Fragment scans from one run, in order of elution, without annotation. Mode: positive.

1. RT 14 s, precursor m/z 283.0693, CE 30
strong (>30%): 283.0695
weak (<5%): 152.9590

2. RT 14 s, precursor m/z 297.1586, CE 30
strong (>30%): 59.0612 239.1057

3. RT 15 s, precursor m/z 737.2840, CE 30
strong (>30%): 261.0876
weak (<5%): 499.1844

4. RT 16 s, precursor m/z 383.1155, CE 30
strong (>30%): 136.9401 203.0524 301.0417
medium (5-30%): 112.8961 120.9662 202.9693 207.0146 218.9438
weak (<5%): 98.9194 114.8932 191.0398 218.8597 220.8960 283.0693 299.0432

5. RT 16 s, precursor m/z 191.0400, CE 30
strong (>30%): 191.0401
medium (5-30%): 173.0296
weak (<5%): 62.9826 92.1029 114.8933 116.8911 120.0032 149.0232

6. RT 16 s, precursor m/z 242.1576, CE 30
strong (>30%): 242.1577
medium (5-30%): 120.9666 132.1215
weak (<5%): 92.1010 193.8555 237.2182

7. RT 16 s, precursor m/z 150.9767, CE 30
strong (>30%): 78.9563 92.1043
medium (5-30%): 89.0601

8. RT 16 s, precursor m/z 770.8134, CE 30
strong (>30%): 112.8960 114.8932 299.0435 315.0166
medium (5-30%): 96.9221 98.9192 136.9400 186.9955 252.8579 270.8292 276.9016 278.8999 283.0694 292.8746 297.2563 301.0411 317.0159 451.4171 467.9069
weak (<5%): 92.1052

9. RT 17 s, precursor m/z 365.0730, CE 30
strong (>30%): 283.0694

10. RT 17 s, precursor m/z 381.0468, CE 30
strong (>30%): 299.0435
weak (<5%): 283.0698

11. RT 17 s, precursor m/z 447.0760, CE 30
strong (>30%): 283.0695
weak (<5%): 315.0178

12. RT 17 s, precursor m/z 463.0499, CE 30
strong (>30%): 299.0435
weak (<5%): 283.0696

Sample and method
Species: Homo sapiens
MS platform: Thermo Q Exactive Orbitrap
Method: lipidomics, positive mode
Material: cultured CD34+-derived reticulocytes
Extract: MeOH:MeCN:H2O (5:3:2)
Dataset: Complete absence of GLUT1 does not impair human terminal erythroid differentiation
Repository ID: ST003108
